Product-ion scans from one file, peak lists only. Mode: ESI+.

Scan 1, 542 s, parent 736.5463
74.0966 (100), 184.0736 (16), 262.2532 (23)

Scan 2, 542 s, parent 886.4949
788.5165 (100)

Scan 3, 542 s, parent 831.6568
73.9251 (13), 88.1120 (22), 184.0733 (23), 215.2173 (12), 417.4395 (13), 475.0753 (14), 541.7419 (12), 603.5332 (100)

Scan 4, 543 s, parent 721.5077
59.0608 (100), 184.0735 (43), 185.0772 (11), 186.0771 (8)

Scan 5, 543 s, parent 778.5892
116.1434 (100), 184.0733 (25), 185.0767 (5)

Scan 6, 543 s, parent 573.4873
95.0853 (100), 168.9989 (65), 271.1675 (67), 483.9210 (83)

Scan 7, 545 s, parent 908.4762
67.9992 (6), 78.9018 (5), 175.2053 (6), 391.4516 (6), 418.0622 (8), 638.3021 (8), 788.5192 (100), 890.4488 (9)

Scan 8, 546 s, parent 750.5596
88.1122 (100)

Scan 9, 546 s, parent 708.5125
106.1224 (7), 136.9772 (7), 141.1823 (7), 145.9196 (7), 390.6650 (7), 495.2650 (55), 551.3292 (100), 607.3912 (95), 663.4489 (67)

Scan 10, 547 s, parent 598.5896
59.0607 (100), 71.9924 (8), 174.9454 (8), 175.1434 (7), 577.7640 (8)

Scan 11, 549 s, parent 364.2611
172.6277 (4), 266.2845 (77), 364.2604 (100)

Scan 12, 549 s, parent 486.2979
128.9687 (78), 292.7185 (98), 345.1468 (86), 474.7547 (100)

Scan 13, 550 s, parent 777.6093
116.1434 (7), 184.0735 (100), 185.0770 (36), 186.0780 (22), 385.2735 (13), 386.2762 (16), 392.2926 (8)

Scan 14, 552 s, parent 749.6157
164.0082 (6), 184.0734 (100), 185.0770 (38), 186.0779 (24), 608.5073 (4), 706.4835 (7)

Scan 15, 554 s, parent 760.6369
184.0735 (100)

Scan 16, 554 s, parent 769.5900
184.0735 (100), 629.5504 (32), 710.5165 (5)

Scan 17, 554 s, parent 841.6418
184.0734 (100), 185.0770 (28), 186.0775 (14), 657.5812 (7)

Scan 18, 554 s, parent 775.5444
184.0735 (100), 185.0771 (12)

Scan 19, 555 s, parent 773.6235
184.0736 (100), 185.0772 (13)

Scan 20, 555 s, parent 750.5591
88.1122 (100), 184.0734 (39), 185.0772 (18), 186.0780 (19)

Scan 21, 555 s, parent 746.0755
184.0735 (100)

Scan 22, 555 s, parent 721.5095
184.0735 (100), 185.0770 (12)

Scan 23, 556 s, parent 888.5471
86.0966 (11), 95.0227 (9), 153.1928 (11), 184.0736 (18), 512.3348 (12), 513.4493 (11), 543.6824 (13), 563.5384 (21), 709.5096 (63), 768.5866 (100)

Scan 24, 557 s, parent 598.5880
59.0608 (100), 83.2117 (5), 91.3660 (6), 99.4636 (5), 111.7853 (5), 197.6095 (5), 247.3978 (5), 339.7990 (6)

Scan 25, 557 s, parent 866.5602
184.0733 (67), 563.5369 (26), 591.9741 (22), 709.5177 (100), 768.5843 (80)

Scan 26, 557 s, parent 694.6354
59.0608 (10), 73.0187 (8), 81.9594 (9), 166.2086 (11), 245.7757 (12), 281.1883 (12), 309.2773 (100), 311.2953 (71), 513.9257 (11), 694.6307 (51)

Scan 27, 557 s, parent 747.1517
184.0734 (100), 185.0769 (5)

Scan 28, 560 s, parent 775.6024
184.0734 (100), 185.0771 (28), 186.0779 (15)

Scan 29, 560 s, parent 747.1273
184.0734 (100), 185.0769 (4)

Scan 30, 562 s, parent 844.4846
746.5076 (100)

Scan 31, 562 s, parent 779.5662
63.0750 (6), 108.9872 (8), 116.1436 (100), 117.1472 (12), 147.8512 (8), 163.8739 (7), 168.8799 (7), 185.1469 (7), 387.2897 (12), 779.5625 (84)

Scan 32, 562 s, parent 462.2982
106.9023 (77), 155.0108 (100), 188.0379 (66), 265.2529 (85), 308.2233 (65)

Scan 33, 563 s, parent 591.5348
97.1012 (29), 137.1180 (21), 185.2121 (21), 390.7677 (20), 521.6815 (23), 537.0850 (25), 591.5328 (100)

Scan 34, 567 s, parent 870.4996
86.9918 (4), 155.0119 (4), 184.0736 (18), 364.7065 (4), 423.4101 (5), 474.0728 (5), 772.5217 (100)

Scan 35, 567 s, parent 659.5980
78.0544 (9), 81.0701 (20), 95.9498 (11), 108.1142 (10), 147.8631 (11), 295.3416 (11), 414.3450 (12), 451.0096 (12), 496.1265 (11), 659.5988 (100)

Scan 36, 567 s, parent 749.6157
88.1122 (16), 164.0083 (4), 184.0733 (100), 185.0771 (37), 186.0781 (27), 749.6168 (4)

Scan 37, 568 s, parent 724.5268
88.1122 (17), 89.1159 (9), 119.9698 (10), 120.9667 (42), 135.0393 (10), 164.0079 (89), 171.1444 (10), 235.2830 (11), 312.1728 (11), 322.0822 (11), 442.8554 (12), 561.5224 (14), 681.4827 (100), 724.5195 (67)

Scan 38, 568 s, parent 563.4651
57.0339 (4), 57.0699 (4), 87.9473 (5), 235.7511 (5), 306.8468 (5), 563.4631 (100)

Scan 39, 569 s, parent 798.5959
184.0735 (100)

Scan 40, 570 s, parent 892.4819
71.0168 (6), 127.1435 (7), 184.0736 (39), 185.0788 (8), 269.7638 (8), 339.7868 (7), 413.1723 (8), 531.9658 (9), 766.7477 (9), 772.5259 (100), 774.7129 (8)

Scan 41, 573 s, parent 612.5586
75.9025 (73), 152.8834 (86), 169.0872 (96), 208.9685 (89), 272.1014 (79), 373.7896 (85), 550.1865 (100)

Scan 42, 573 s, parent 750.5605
88.1121 (100), 120.9663 (4), 164.0084 (16), 707.4977 (13)

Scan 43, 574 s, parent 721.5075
59.0607 (100), 184.0736 (59), 202.1278 (4), 289.8970 (5), 656.8813 (4)

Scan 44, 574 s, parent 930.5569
80.8865 (9), 86.0965 (10), 119.9510 (10), 146.9820 (43), 407.1698 (10), 605.5406 (14), 627.5267 (63), 751.5206 (52), 770.4490 (11), 810.5924 (100)

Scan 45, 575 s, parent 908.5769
71.1021 (13), 146.9815 (65), 276.8407 (14), 371.4223 (13), 412.0225 (14), 521.3567 (16), 627.5292 (63), 751.5184 (64), 810.6026 (100)

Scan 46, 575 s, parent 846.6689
184.0735 (100), 660.5987 (4), 661.6038 (49), 705.5723 (9), 788.6152 (5)

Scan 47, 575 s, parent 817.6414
184.0735 (100), 185.0773 (29), 186.0779 (23), 633.5850 (7)

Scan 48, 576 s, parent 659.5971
81.0698 (15), 95.0859 (19), 106.0655 (22), 225.1023 (20), 253.8478 (15), 262.0172 (14), 271.8384 (17), 281.0415 (16), 298.1960 (13), 577.7917 (14), 659.5979 (100)

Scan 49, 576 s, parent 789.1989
184.0733 (100), 185.0769 (5)

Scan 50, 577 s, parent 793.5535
120.9661 (24), 164.0086 (54), 184.0737 (46), 185.0771 (18), 186.0780 (24), 187.0820 (5), 630.5511 (11), 651.5330 (5), 652.5359 (100), 750.5167 (28), 793.5474 (19)

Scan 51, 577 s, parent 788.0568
184.0735 (100)

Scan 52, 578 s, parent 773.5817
184.0735 (100), 185.0770 (13), 342.3086 (8), 343.3134 (6), 630.5538 (5), 632.5618 (18)

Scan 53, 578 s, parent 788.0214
184.0735 (100)

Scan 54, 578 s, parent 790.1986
184.0735 (100), 185.0769 (16)

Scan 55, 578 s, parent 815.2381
184.0735 (100), 185.0770 (5)

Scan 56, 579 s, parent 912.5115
218.9982 (5), 390.7242 (4), 583.9782 (6), 814.5313 (100)

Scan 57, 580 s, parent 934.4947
250.8615 (4), 273.9270 (4), 290.1252 (4), 370.3184 (4), 399.2795 (5), 461.2213 (4), 483.0772 (5), 494.7025 (4), 653.5441 (8), 699.7955 (5), 814.5344 (100), 836.6033 (8)

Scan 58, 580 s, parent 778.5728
116.1434 (100), 155.9358 (7), 195.9345 (6), 387.2872 (28), 389.3032 (49), 392.2890 (8), 452.7087 (9), 687.6806 (8)

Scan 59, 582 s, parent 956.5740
86.0964 (17), 90.0209 (14), 138.0742 (18), 146.9822 (69), 242.1011 (15), 653.5451 (69), 777.5367 (78), 818.9203 (19), 836.6074 (100)

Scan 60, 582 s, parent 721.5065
59.0608 (100), 89.9766 (4), 184.0730 (42), 385.8128 (6), 389.8968 (6), 543.3978 (5), 580.5364 (26)

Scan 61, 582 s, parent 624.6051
59.0608 (100), 63.9016 (6), 197.8837 (7), 298.3099 (7), 335.0603 (7), 440.8003 (8), 543.0048 (8)

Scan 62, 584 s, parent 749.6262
88.1122 (20), 184.0735 (100), 185.0777 (14), 749.6198 (6)

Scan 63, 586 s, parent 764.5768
102.1278 (100), 184.0734 (20), 185.0770 (4), 236.2371 (33), 264.2693 (16), 287.0173 (4), 378.6679 (4)

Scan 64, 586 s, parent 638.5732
84.0432 (58), 123.0343 (67), 429.9758 (100), 533.4453 (75)

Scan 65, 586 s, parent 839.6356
184.0735 (100), 185.0772 (5)

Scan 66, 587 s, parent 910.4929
181.5995 (4), 790.5333 (100), 910.4930 (7)

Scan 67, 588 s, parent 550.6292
91.3670 (2), 214.8880 (1), 546.2596 (1), 550.6292 (100)

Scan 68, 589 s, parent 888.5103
790.5347 (100)

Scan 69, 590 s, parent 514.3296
59.9259 (67), 282.8392 (73), 312.1185 (75), 443.4098 (100)

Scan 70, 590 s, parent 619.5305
57.9866 (41), 58.8937 (42), 149.1848 (70), 527.4818 (72), 594.7842 (63), 601.5214 (100), 619.5264 (98)

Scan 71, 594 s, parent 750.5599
88.1122 (100), 184.0734 (21), 185.0768 (7)

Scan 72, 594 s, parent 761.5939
184.0733 (100), 185.0771 (5)

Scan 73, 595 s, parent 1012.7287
87.9482 (4), 132.1716 (5), 262.2507 (7), 269.2712 (5), 384.1797 (5), 430.4967 (5), 699.0817 (6), 938.9080 (5), 1012.7296 (100)

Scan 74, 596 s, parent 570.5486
67.0540 (6), 69.0697 (6), 71.0857 (9), 83.0855 (5), 95.0857 (9), 177.1115 (7), 188.9955 (6), 300.3194 (8), 570.5477 (100)

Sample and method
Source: Homo sapiens
MS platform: Thermo Q Exactive Orbitrap
Study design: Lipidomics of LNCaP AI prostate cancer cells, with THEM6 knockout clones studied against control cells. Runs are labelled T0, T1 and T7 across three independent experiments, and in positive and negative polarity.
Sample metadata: strain: LNCaP AI; material: LNCaP AI cells; method: positive polarity, reversed-phase C18; extract: butanol-methanol (1:1); chromatography: Reversed phase; Acquity CSH C18 (100 x 2.1mm, 1.7um)
Study: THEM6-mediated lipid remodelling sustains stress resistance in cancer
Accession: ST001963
